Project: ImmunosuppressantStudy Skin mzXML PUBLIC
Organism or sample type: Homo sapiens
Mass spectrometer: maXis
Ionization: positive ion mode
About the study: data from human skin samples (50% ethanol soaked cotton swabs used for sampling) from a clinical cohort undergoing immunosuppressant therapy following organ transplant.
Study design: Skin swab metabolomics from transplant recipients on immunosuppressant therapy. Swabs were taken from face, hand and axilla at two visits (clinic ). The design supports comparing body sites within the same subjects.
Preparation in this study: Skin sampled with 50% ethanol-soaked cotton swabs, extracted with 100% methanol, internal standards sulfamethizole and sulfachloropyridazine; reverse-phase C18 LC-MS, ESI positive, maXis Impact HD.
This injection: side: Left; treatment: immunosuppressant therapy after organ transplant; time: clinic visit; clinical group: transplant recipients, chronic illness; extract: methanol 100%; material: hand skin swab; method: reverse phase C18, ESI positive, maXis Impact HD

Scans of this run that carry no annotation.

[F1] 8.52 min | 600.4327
mass_to_charge <- c(115.1116, 117.0918, 173.1532, 175.1329, 231.1935, 255.2299, 311.2207, 369.2619, 371.2403, 387.2720, 427.3057, 429.2851, 485.3434, 561.3928)
height <- c(40, 62, 100, 25, 27, 21, 20, 34, 33, 30, 31, 31, 20, 19)

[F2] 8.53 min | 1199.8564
mass_to_charge <- c(115.0700, 115.1118, 117.0905, 173.1540, 174.1566, 231.1976, 232.1967, 1194.9156, 1195.9044, 1196.9073, 1197.7361, 1197.8290, 1197.9053, 1199.8595)
height <- c(2, 3, 2, 12, 3, 3, 2, 1, 6, 4, 1, 1, 2, 100)

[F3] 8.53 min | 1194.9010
mass_to_charge <- c(115.0741, 115.1113, 116.1152, 117.0910, 159.1366, 173.1537, 174.1600, 175.1323, 231.1960, 233.1756, 249.2072, 289.2388, 291.2159, 1194.8986)
height <- c(7, 44, 7, 24, 7, 100, 20, 11, 36, 19, 7, 18, 7, 62)

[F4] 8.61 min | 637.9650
mass_to_charge <- c(117.0907, 173.1532, 233.1747, 255.2324, 256.2343, 281.2467, 283.2640, 309.2792, 310.2849, 311.2946, 371.2422, 427.3063, 429.2804, 635.4531)
height <- c(28, 68, 29, 100, 31, 61, 47, 100, 23, 33, 37, 25, 37, 39)

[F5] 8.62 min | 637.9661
mass_to_charge <- c(115.1114, 117.0913, 173.1533, 231.1965, 233.1743, 253.2152, 255.2308, 281.2472, 283.2643, 309.2768, 429.2802, 485.3396, 635.4557, 636.4554)
height <- c(30, 40, 100, 33, 18, 24, 80, 29, 31, 34, 21, 18, 27, 23)

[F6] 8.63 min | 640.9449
mass_to_charge <- c(115.1119, 117.0913, 173.1546, 231.1950, 255.2323, 283.2638, 309.2795, 311.2208, 311.2935, 369.2642, 371.2363, 621.4193, 638.5728, 640.9451)
height <- c(3, 2, 6, 2, 6, 7, 4, 2, 2, 2, 2, 2, 2, 100)

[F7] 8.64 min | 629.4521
mass_to_charge <- c(115.1117, 117.0904, 173.1537, 175.1320, 231.1939, 311.2206, 345.2075, 369.2622, 371.2367, 387.2725, 427.3032, 429.2832, 627.4592, 629.4465)
height <- c(51, 58, 100, 38, 33, 24, 25, 28, 33, 29, 22, 30, 30, 47)

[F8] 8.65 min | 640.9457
mass_to_charge <- c(115.1114, 173.1540, 174.1577, 231.1965, 255.2318, 283.2638, 309.2781, 311.2192, 369.2600, 371.2422, 429.2819, 621.4169, 638.5715, 640.9465)
height <- c(1, 5, 1, 1, 2, 1, 2, 1, 1, 1, 1, 1, 1, 100)

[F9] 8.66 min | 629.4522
mass_to_charge <- c(115.1125, 117.0910, 173.1530, 174.1591, 175.1324, 231.1947, 233.1752, 255.1553, 311.2176, 369.2619, 371.2401, 427.3029, 429.2833, 543.3842)
height <- c(54, 59, 100, 16, 23, 28, 31, 21, 32, 27, 29, 17, 29, 19)

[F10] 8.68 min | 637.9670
mass_to_charge <- c(115.1113, 117.0904, 173.1545, 174.1565, 231.1958, 255.2316, 283.2617, 309.2795, 311.2203, 369.2619, 371.2400, 429.2807, 445.3129, 543.3818)
height <- c(37, 26, 100, 16, 34, 18, 16, 23, 21, 15, 21, 17, 14, 14)

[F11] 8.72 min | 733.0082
mass_to_charge <- c(171.1383, 172.1409, 173.1488, 177.1121, 215.1630, 225.2578, 255.2346, 284.2658, 289.1621, 333.1830, 377.2103, 421.2430, 730.4896, 730.5235)
height <- c(100, 6, 4, 5, 4, 4, 3, 4, 5, 7, 6, 5, 5, 4)

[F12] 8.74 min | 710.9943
mass_to_charge <- c(89.0582, 107.0837, 109.1008, 127.1109, 133.0860, 171.1385, 172.1413, 177.1132, 289.1635, 309.2809, 310.2807, 375.2160, 377.2190, 708.5477)
height <- c(5, 3, 4, 5, 6, 100, 12, 4, 3, 5, 4, 4, 4, 4)

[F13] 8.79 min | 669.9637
mass_to_charge <- c(115.1124, 117.0913, 171.1380, 173.1532, 231.1958, 283.2629, 309.2798, 369.2614, 371.2399, 427.3041, 429.2796, 485.3452, 668.4598, 669.9660)
height <- c(1, 1, 7, 4, 2, 2, 1, 1, 2, 1, 1, 1, 1, 100)

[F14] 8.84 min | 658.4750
mass_to_charge <- c(115.1125, 117.0909, 173.1535, 174.1592, 175.1344, 231.1965, 233.1770, 311.2181, 371.2392, 387.2759, 401.2315, 429.2829, 487.3214, 543.3869)
height <- c(46, 45, 100, 25, 16, 21, 14, 35, 30, 16, 16, 24, 16, 15)

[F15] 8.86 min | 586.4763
mass_to_charge <- c(255.2326, 263.1607, 301.1795, 303.1568, 305.1808, 315.1590, 317.1729, 318.1405, 318.1766, 319.1887, 397.3536, 411.3624, 445.2777, 586.4736)
height <- c(13, 10, 11, 11, 11, 11, 100, 10, 27, 11, 10, 18, 9, 12)

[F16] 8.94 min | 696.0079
mass_to_charge <- c(115.1115, 117.0913, 173.1541, 174.1583, 175.1322, 231.1960, 233.1753, 289.2371, 309.2791, 310.2802, 369.2603, 371.2405, 429.2826, 487.3245)
height <- c(45, 28, 100, 17, 17, 41, 21, 15, 50, 15, 22, 23, 22, 15)

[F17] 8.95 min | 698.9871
mass_to_charge <- c(115.1106, 117.0902, 173.1536, 174.1570, 185.1325, 231.1966, 311.2178, 369.2612, 371.2385, 429.2823, 487.3233, 563.3770, 697.4694, 698.9875)
height <- c(2, 2, 5, 1, 1, 2, 1, 1, 2, 2, 1, 1, 1, 100)

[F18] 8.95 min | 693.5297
mass_to_charge <- c(115.1117, 117.0913, 173.1540, 174.1583, 175.1335, 231.1962, 233.1736, 309.2785, 310.2826, 369.2609, 371.2397, 429.2802, 485.3422, 691.5049)
height <- c(36, 25, 100, 12, 16, 34, 14, 60, 18, 13, 13, 13, 10, 11)

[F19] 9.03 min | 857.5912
mass_to_charge <- c(87.0429, 89.0602, 97.0998, 133.0858, 171.1384, 171.1913, 172.1423, 177.1126, 215.1629, 309.2785, 333.1895, 855.5623, 855.6425, 857.6002)
height <- c(5, 5, 5, 9, 100, 5, 10, 5, 8, 5, 5, 6, 5, 12)

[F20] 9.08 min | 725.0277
mass_to_charge <- c(115.1117, 117.0910, 173.1542, 174.1573, 199.1695, 200.1718, 231.1954, 233.1754, 371.2448, 429.2794, 485.3460, 487.3290, 545.3640, 722.6008)
height <- c(43, 25, 83, 13, 100, 25, 30, 21, 11, 23, 10, 19, 11, 12)

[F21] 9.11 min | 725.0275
mass_to_charge <- c(115.1118, 117.0911, 173.1541, 174.1582, 175.1327, 199.1698, 214.1559, 231.1960, 233.1747, 311.2195, 369.2596, 371.2401, 429.2824, 487.3192)
height <- c(44, 29, 100, 12, 14, 45, 12, 38, 21, 13, 12, 20, 13, 14)

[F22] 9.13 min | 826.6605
mass_to_charge <- c(90.9764, 117.0917, 133.0853, 171.1383, 172.1427, 175.1358, 283.2617, 293.2058, 311.2906, 329.1568, 330.1648, 823.5576, 823.6293, 826.6525)
height <- c(5, 6, 4, 100, 14, 6, 4, 6, 5, 14, 9, 8, 6, 12)

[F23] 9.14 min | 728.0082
mass_to_charge <- c(115.1120, 117.0907, 171.1379, 173.1539, 185.1341, 214.1556, 231.1955, 289.2369, 311.2202, 369.2631, 371.2429, 429.2814, 725.5900, 728.0084)
height <- c(3, 1, 3, 6, 1, 1, 2, 1, 1, 1, 1, 1, 1, 100)

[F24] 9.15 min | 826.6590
mass_to_charge <- c(171.1386, 172.1431, 175.1307, 177.1142, 227.2000, 237.1900, 255.2328, 265.1423, 283.2604, 313.3046, 571.3512, 749.5155, 824.6281, 826.6597)
height <- c(100, 13, 5, 6, 7, 4, 9, 6, 7, 6, 8, 6, 6, 10)

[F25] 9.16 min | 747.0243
mass_to_charge <- c(89.0587, 127.1121, 133.0862, 171.1384, 172.1411, 177.1171, 215.1657, 309.2805, 333.1880, 743.5517, 744.1540, 744.5402, 744.8337, 745.5210)
height <- c(4, 3, 4, 100, 11, 4, 4, 7, 5, 3, 5, 5, 4, 11)

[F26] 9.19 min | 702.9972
mass_to_charge <- c(117.0915, 133.0855, 171.1384, 172.1424, 309.2778, 333.1883, 377.2145, 417.2244, 701.4966)
height <- c(3, 4, 100, 12, 4, 3, 4, 5, 5)

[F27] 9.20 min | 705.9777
mass_to_charge <- c(171.1380, 172.1422, 289.1615, 309.2785, 311.2947, 333.1888, 377.2143, 409.2581, 505.3396, 703.5037, 703.9866, 705.9782)
height <- c(100, 15, 3, 10, 5, 7, 3, 3, 4, 8, 3, 80)

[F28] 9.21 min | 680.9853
mass_to_charge <- c(133.0860, 171.1382, 172.1426, 177.1131, 283.2627, 309.2791)
height <- c(5, 100, 11, 5, 5, 4)

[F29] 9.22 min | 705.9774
mass_to_charge <- c(171.1384, 172.1408, 177.1134, 309.2791, 310.2811, 371.2368, 377.2178, 409.2597, 525.8591, 554.3722, 563.3744, 703.0032, 703.5047, 705.9804)
height <- c(100, 20, 6, 22, 11, 6, 9, 7, 5, 7, 6, 5, 25, 77)

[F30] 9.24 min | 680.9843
mass_to_charge <- c(89.0606, 133.0862, 171.1382, 172.1407, 215.1629, 283.2643, 309.2782, 333.1862, 677.4902, 678.4887)
height <- c(3, 4, 100, 15, 3, 7, 7, 3, 3, 3)

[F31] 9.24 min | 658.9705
mass_to_charge <- c(133.0858, 171.1385, 172.1415, 333.1892, 345.2048)
height <- c(4, 100, 12, 5, 4)

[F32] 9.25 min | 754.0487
mass_to_charge <- c(115.1115, 117.0918, 173.1541, 175.1331, 214.1540, 227.2005, 231.1962, 233.1757, 369.2585, 371.2399, 487.3220, 543.3903, 601.4265, 751.6008)
height <- c(46, 27, 100, 13, 15, 35, 49, 23, 15, 13, 13, 15, 13, 45)

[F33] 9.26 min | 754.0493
mass_to_charge <- c(115.1115, 117.0909, 173.1539, 174.1560, 185.1346, 214.1571, 227.2010, 231.1952, 233.1740, 289.2364, 371.2412, 429.2794, 543.3876, 751.6039)
height <- c(41, 25, 100, 17, 14, 16, 16, 35, 16, 12, 27, 17, 13, 38)

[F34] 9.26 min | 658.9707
mass_to_charge <- c(89.0592, 133.0875, 171.1385, 172.1412, 177.1138, 303.2149, 333.1869, 345.2053, 377.2207, 655.5121, 656.5166)
height <- c(3, 3, 100, 12, 4, 3, 5, 4, 4, 4, 5)

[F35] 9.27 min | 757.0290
mass_to_charge <- c(115.1114, 117.0905, 173.1538, 174.1568, 185.1317, 214.1565, 231.1966, 243.1760, 311.2191, 371.2386, 387.2740, 429.2859, 754.6197, 757.0297)
height <- c(2, 2, 7, 1, 1, 2, 3, 2, 2, 2, 1, 2, 1, 100)

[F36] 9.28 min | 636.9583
mass_to_charge <- c(127.1127, 133.0863, 171.1385, 172.1412, 177.1132, 255.2333, 281.2452, 283.2638, 309.2801, 333.1905, 377.2172, 411.3625)
height <- c(5, 4, 100, 14, 5, 11, 4, 7, 10, 3, 4, 9)

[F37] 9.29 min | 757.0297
mass_to_charge <- c(115.1118, 117.0910, 173.1541, 185.1356, 231.1959, 311.2225, 369.2615, 371.2404, 387.2720, 429.2811, 445.3161, 543.3860, 737.5031, 757.0301)
height <- c(4, 2, 5, 2, 2, 1, 1, 2, 1, 1, 1, 1, 1, 100)

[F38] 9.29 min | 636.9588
mass_to_charge <- c(171.1383, 172.1409, 177.1109, 253.2135, 255.2315, 281.2462, 283.2635, 309.2794, 311.2937, 411.3608)
height <- c(100, 11, 4, 3, 17, 5, 6, 14, 4, 6)

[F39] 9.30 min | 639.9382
mass_to_charge <- c(171.1382, 172.1429, 255.2323, 256.2348, 281.2484, 283.2645, 284.2667, 309.2785, 310.2825, 311.2917, 378.2296, 625.4648, 637.5373, 639.9359)
height <- c(100, 16, 53, 16, 11, 37, 10, 35, 16, 12, 7, 8, 28, 75)

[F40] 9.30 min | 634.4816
mass_to_charge <- c(133.0870, 147.1166, 171.1382, 172.1420, 255.2318, 281.2446, 283.2617, 284.2686, 309.2793, 347.2193, 411.3634, 631.4828, 632.4839, 634.4745)
height <- c(4, 4, 100, 10, 11, 7, 11, 8, 8, 4, 4, 6, 7, 6)

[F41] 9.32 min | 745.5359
mass_to_charge <- c(115.1130, 117.0924, 173.1537, 231.1968, 233.1752, 309.2784, 369.2654, 371.2410, 387.2708, 429.2805, 487.3217, 742.5380, 743.5460, 745.5295)
height <- c(44, 20, 100, 24, 16, 60, 14, 22, 25, 24, 19, 19, 35, 42)

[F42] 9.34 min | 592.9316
mass_to_charge <- c(171.1385, 172.1416, 377.2133, 590.4549)
height <- c(100, 17, 3, 4)

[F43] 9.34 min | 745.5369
mass_to_charge <- c(115.1117, 117.0892, 173.1540, 174.1574, 281.2506, 309.2794, 310.2821, 371.2372, 429.2826, 445.3142, 487.3200, 601.4230, 743.5406, 745.5286)
height <- c(41, 31, 100, 30, 23, 79, 35, 27, 23, 25, 28, 27, 40, 37)

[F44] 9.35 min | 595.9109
mass_to_charge <- c(133.0875, 171.1380, 172.1391, 173.1443, 251.1273, 255.2287, 310.3146, 311.3120, 377.2148, 421.2370, 592.4963, 593.4735, 594.3213, 595.9124)
height <- c(10, 100, 6, 11, 6, 8, 8, 7, 6, 7, 6, 19, 6, 68)

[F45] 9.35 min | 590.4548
mass_to_charge <- c(85.1005, 109.1010, 133.0847, 169.1214, 171.1378, 171.1840, 172.1401, 199.0929, 349.1636, 463.2546, 587.4623, 587.5579, 588.5532)
height <- c(5, 3, 7, 4, 100, 4, 17, 3, 4, 5, 5, 3, 3)

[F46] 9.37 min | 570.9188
mass_to_charge <- c(109.1001, 144.0738, 153.1253, 171.1387, 172.1428, 173.1175, 259.1290, 289.1746, 301.1702, 319.2214, 333.1910, 334.1937, 567.4542, 568.4534)
height <- c(6, 5, 5, 100, 15, 5, 8, 9, 5, 5, 6, 7, 7, 11)

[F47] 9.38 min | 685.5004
mass_to_charge <- c(219.2110, 281.2478, 283.2632, 309.2767, 399.2133, 401.2299, 402.2326, 403.2406, 429.2745, 431.2790, 682.5568, 683.4841, 683.5587, 685.5005)
height <- c(5, 29, 4, 8, 5, 100, 24, 5, 4, 4, 9, 6, 7, 52)

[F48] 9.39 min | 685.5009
mass_to_charge <- c(253.2150, 267.2356, 281.2478, 309.2802, 400.2165, 401.2295, 402.2332, 431.2745, 682.5601, 683.4844, 683.5347, 683.5557, 683.5685, 685.4995)
height <- c(6, 5, 19, 5, 4, 100, 30, 6, 17, 8, 6, 5, 7, 44)

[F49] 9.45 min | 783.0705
mass_to_charge <- c(115.1114, 117.0914, 173.1536, 174.1578, 175.1344, 185.1348, 214.1549, 231.1957, 233.1743, 311.2194, 369.2633, 371.2414, 387.2708, 429.2843)
height <- c(52, 20, 100, 20, 15, 22, 30, 50, 25, 13, 15, 17, 14, 20)

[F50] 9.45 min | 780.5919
mass_to_charge <- c(115.1124, 117.0903, 173.1535, 175.1333, 199.1693, 231.1956, 233.1747, 283.2664, 289.2378, 347.2808, 371.2374, 429.2821, 445.3126, 780.5864)
height <- c(39, 27, 100, 12, 14, 52, 16, 12, 11, 12, 13, 19, 11, 11)

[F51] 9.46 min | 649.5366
mass_to_charge <- c(211.0953, 269.2464, 281.2414, 283.2646, 307.2661, 309.2765, 335.1864, 361.2321, 363.2111, 381.2533, 647.4299, 647.4857, 647.7579, 649.5372)
height <- c(3, 4, 2, 3, 2, 6, 3, 3, 3, 2, 6, 19, 5, 100)

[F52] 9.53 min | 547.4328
mass_to_charge <- c(263.1619, 264.1658, 265.1707, 547.4313)
height <- c(100, 18, 4, 21)

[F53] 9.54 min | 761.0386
mass_to_charge <- c(117.0926, 133.0847, 177.1114, 186.1241, 199.1695, 200.1727, 243.1987, 283.2605, 309.1698, 309.2748, 377.2144, 419.2352, 757.5584, 758.5473)
height <- c(7, 7, 6, 4, 100, 14, 4, 7, 4, 7, 4, 5, 4, 7)

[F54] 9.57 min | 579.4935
mass_to_charge <- c(87.0404, 227.2001, 227.2426, 235.1567, 241.2169, 257.2427, 276.1719, 283.2622, 284.2683, 286.2737, 313.3029, 576.4481, 577.4393, 579.4950)
height <- c(1, 5, 1, 1, 1, 1, 1, 1, 2, 1, 2, 2, 5, 100)

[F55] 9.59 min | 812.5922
mass_to_charge <- c(115.1110, 171.1385, 173.1553, 174.1602, 175.1355, 199.1697, 200.1735, 231.1934, 233.1753, 255.1557, 283.2622, 369.2642, 501.2814, 812.6017)
height <- c(52, 38, 100, 30, 31, 64, 26, 29, 29, 29, 37, 24, 24, 35)

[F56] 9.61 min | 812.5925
mass_to_charge <- c(115.1113, 117.0913, 171.1383, 173.1538, 174.1570, 214.1550, 227.2001, 231.1948, 233.1750, 283.2652, 289.2408, 369.2598, 429.2831, 812.5950)
height <- c(37, 22, 81, 100, 14, 17, 16, 41, 29, 22, 14, 13, 14, 15)

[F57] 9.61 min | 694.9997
mass_to_charge <- c(133.0846, 199.1693, 200.1724, 255.2306, 283.2646, 309.2789, 310.2812, 311.2939, 312.3011, 333.1875, 447.2911, 505.3378, 554.3743, 692.6190)
height <- c(4, 100, 16, 4, 6, 86, 22, 14, 3, 5, 3, 3, 4, 11)

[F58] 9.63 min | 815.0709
mass_to_charge <- c(115.1116, 117.0913, 171.1378, 173.1539, 174.1576, 185.1332, 214.1572, 231.1958, 347.2787, 369.2617, 371.2406, 427.3036, 429.2832, 815.0713)
height <- c(5, 3, 4, 15, 2, 3, 3, 5, 2, 2, 3, 2, 3, 100)

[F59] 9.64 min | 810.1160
mass_to_charge <- c(115.1117, 117.0912, 171.1382, 173.1541, 174.1574, 227.2008, 231.1960, 233.1750, 243.1771, 255.2315, 283.2634, 284.2674, 371.2440, 429.2821)
height <- c(34, 19, 61, 100, 13, 52, 36, 23, 9, 13, 49, 17, 13, 17)

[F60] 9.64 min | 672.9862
mass_to_charge <- c(177.1140, 199.1701, 200.1738, 255.2328, 269.2475, 283.2640, 311.2896, 333.1643, 333.1930, 345.2459, 361.2364, 363.2104, 389.2315, 421.2433)
height <- c(3, 100, 12, 16, 8, 15, 3, 3, 4, 4, 6, 4, 3, 4)

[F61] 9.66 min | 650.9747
mass_to_charge <- c(155.1429, 177.1101, 199.1703, 200.1715, 255.2320, 269.2498, 283.2617, 289.1615, 309.2778, 310.2845, 333.1873, 647.7794, 648.1172, 648.4807)
height <- c(6, 7, 100, 21, 5, 6, 10, 4, 8, 5, 5, 7, 6, 9)

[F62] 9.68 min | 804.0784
mass_to_charge <- c(97.1014, 115.1116, 117.0910, 173.1533, 231.1973, 233.1730, 309.2768, 371.2440, 485.3459, 487.3199, 800.5568, 801.5875, 802.2197, 802.5629)
height <- c(15, 19, 18, 75, 23, 15, 18, 15, 18, 22, 16, 38, 56, 100)

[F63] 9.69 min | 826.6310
mass_to_charge <- c(183.2068, 255.2308, 256.2374, 269.2477, 270.2498, 283.2632, 284.2680, 291.2330, 325.2191, 371.3236, 487.2969, 734.7821, 822.9064, 823.5670)
height <- c(13, 54, 23, 56, 16, 100, 50, 13, 13, 14, 13, 13, 15, 17)

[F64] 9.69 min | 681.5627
mass_to_charge <- c(227.2001, 255.2326, 256.2361, 283.2643, 284.2690, 295.2690, 297.2781, 309.2783, 310.2844, 399.2098, 401.2320, 678.5913, 679.5530, 681.5631)
height <- c(6, 11, 8, 30, 5, 3, 5, 17, 4, 3, 3, 3, 3, 100)

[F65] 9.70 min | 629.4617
mass_to_charge <- c(199.1696, 200.1739, 255.2336, 269.2477, 283.2648, 297.2792, 307.2625, 309.2750, 315.1585, 347.2165, 377.2242, 561.4490, 626.5673, 627.4690)
height <- c(100, 34, 9, 25, 21, 13, 8, 10, 14, 17, 9, 11, 8, 11)

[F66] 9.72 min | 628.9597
mass_to_charge <- c(199.1695, 200.1754, 255.2311, 269.2483, 281.2453, 283.2623, 297.2803, 307.2605, 315.1560, 316.1602, 345.2010, 347.2239, 561.4433, 627.4506)
height <- c(100, 51, 19, 40, 16, 51, 22, 16, 27, 14, 14, 13, 18, 37)

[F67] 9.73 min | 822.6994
mass_to_charge <- c(115.1116, 117.0915, 173.1536, 177.1093, 255.2324, 267.2342, 269.2468, 283.2635, 284.2670, 297.2801, 311.2939, 312.2971, 487.3138, 822.6941)
height <- c(7, 5, 13, 5, 28, 5, 17, 100, 20, 5, 20, 6, 5, 15)

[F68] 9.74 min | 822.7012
mass_to_charge <- c(115.1112, 173.1535, 177.1098, 228.2014, 231.1979, 255.2311, 256.2349, 269.2498, 270.2526, 283.2633, 284.2686, 311.2941, 312.3005, 822.7029)
height <- c(6, 15, 6, 6, 8, 29, 8, 21, 7, 100, 18, 30, 7, 13)

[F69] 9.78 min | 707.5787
mass_to_charge <- c(281.2475, 282.2491, 283.2601, 309.2796, 310.2805, 311.2931, 361.2364, 409.2655, 447.2933, 496.8306, 704.5438, 705.4842, 705.5352, 707.5767)
height <- c(18, 6, 8, 39, 14, 12, 6, 6, 7, 6, 7, 10, 8, 100)

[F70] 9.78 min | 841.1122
mass_to_charge <- c(115.1114, 173.1540, 175.1313, 185.1349, 214.1575, 231.1936, 269.2520, 283.2635, 311.2204, 387.2698, 429.2858, 821.9156, 837.6329, 838.6263)
height <- c(70, 100, 52, 39, 36, 59, 40, 76, 35, 39, 43, 41, 56, 63)

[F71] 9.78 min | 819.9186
mass_to_charge <- c(115.1116, 117.0921, 173.1547, 175.1328, 231.1948, 255.2290, 269.2453, 270.2539, 283.2621, 311.2155, 311.2961, 429.2808, 816.5884, 817.6047)
height <- c(27, 45, 100, 15, 49, 19, 61, 15, 50, 20, 21, 20, 15, 22)

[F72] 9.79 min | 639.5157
mass_to_charge <- c(255.2328, 256.2356, 257.2395, 269.2472, 281.2483, 283.2640, 284.2686, 297.2823, 309.2803, 310.2801, 311.2955, 637.4680, 637.5380, 639.5157)
height <- c(26, 7, 2, 3, 6, 22, 3, 3, 13, 6, 5, 2, 37, 100)

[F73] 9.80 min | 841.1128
mass_to_charge <- c(115.1113, 117.0912, 157.1218, 173.1548, 174.1598, 175.1323, 231.1960, 233.1735, 255.1598, 255.2340, 269.2509, 371.2412, 837.6354, 838.6309)
height <- c(71, 42, 21, 100, 23, 34, 69, 25, 22, 33, 23, 29, 26, 51)

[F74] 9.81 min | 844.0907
mass_to_charge <- c(115.1107, 173.1542, 174.1567, 185.1362, 214.1551, 231.1945, 233.1734, 255.2307, 309.2812, 429.2812, 487.3247, 841.6166, 842.5894, 844.0914)
height <- c(6, 16, 4, 5, 4, 9, 4, 5, 9, 4, 6, 7, 5, 100)

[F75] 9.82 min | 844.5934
mass_to_charge <- c(115.1120, 173.1551, 185.1366, 231.1948, 255.2323, 309.2779, 369.2606, 371.2436, 445.3058, 659.4673, 841.6113, 842.6190, 842.6318, 844.5934)
height <- c(6, 22, 4, 11, 9, 13, 4, 6, 7, 4, 8, 4, 6, 100)

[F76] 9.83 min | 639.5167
mass_to_charge <- c(253.2171, 255.2322, 256.2338, 281.2495, 282.2501, 283.2656, 284.2639, 309.2800, 310.2843, 311.2934, 329.2091, 637.5364, 639.5201)
height <- c(6, 34, 6, 12, 3, 14, 7, 21, 7, 5, 4, 100, 26)

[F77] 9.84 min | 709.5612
mass_to_charge <- c(153.0909, 223.1347, 267.1580, 309.2795, 310.2872, 361.2392, 401.2294, 525.3511, 575.4647, 612.4124, 641.4363, 706.5676, 707.5781, 709.5616)
height <- c(4, 4, 3, 16, 4, 5, 21, 5, 4, 4, 4, 4, 100, 24)

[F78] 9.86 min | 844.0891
mass_to_charge <- c(115.1120, 173.1535, 174.1564, 185.1336, 227.2000, 231.1954, 243.1754, 255.1570, 255.2322, 289.2361, 297.2808, 371.2407, 841.6180, 844.0899)
height <- c(7, 13, 3, 2, 3, 8, 2, 2, 4, 2, 2, 2, 2, 100)

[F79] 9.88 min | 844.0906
mass_to_charge <- c(115.1122, 117.0904, 173.1525, 174.1571, 214.1564, 231.1946, 255.2297, 283.2610, 371.2403, 387.2720, 427.3076, 429.2785, 841.6255, 844.0902)
height <- c(6, 3, 12, 3, 4, 4, 3, 3, 3, 4, 3, 2, 4, 100)

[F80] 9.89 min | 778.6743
mass_to_charge <- c(117.0936, 255.2328, 256.2338, 269.2479, 283.2632, 284.2645, 307.2612, 311.2938, 312.2974, 445.2978, 467.3103, 776.5669, 777.0649, 778.6702)
height <- c(8, 29, 7, 22, 100, 16, 6, 29, 6, 7, 6, 8, 6, 8)

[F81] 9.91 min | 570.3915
mass_to_charge <- c(117.0905, 155.1432, 173.1536, 175.1015, 295.8967, 311.2224, 321.9128, 333.1935, 345.3193, 380.2547, 383.3165, 429.2815, 439.2687, 570.3929)
height <- c(6, 19, 6, 6, 8, 9, 6, 6, 7, 6, 38, 9, 6, 100)

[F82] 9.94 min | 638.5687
mass_to_charge <- c(253.2169, 255.2325, 256.2338, 281.2461, 283.2630, 284.2692, 309.2392, 309.2797, 310.2835, 311.2920, 312.2992, 636.5182, 636.5566, 638.5660)
height <- c(15, 100, 15, 27, 38, 12, 10, 39, 13, 25, 10, 9, 9, 26)

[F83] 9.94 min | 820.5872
mass_to_charge <- c(115.1114, 117.0937, 173.1540, 214.1549, 227.2004, 231.1989, 267.1600, 283.2622, 429.2827, 487.3193, 695.7205, 816.6060, 818.5861, 818.6215)
height <- c(89, 46, 100, 42, 77, 64, 46, 59, 46, 43, 38, 37, 37, 52)

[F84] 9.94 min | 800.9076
mass_to_charge <- c(87.0423, 121.1005, 173.1549, 226.9533, 227.2038, 232.2018, 249.1584, 309.2783, 347.2825, 371.2489, 791.1100, 797.5505, 797.6419, 799.0333)
height <- c(70, 54, 91, 81, 61, 56, 70, 100, 70, 61, 54, 61, 70, 82)
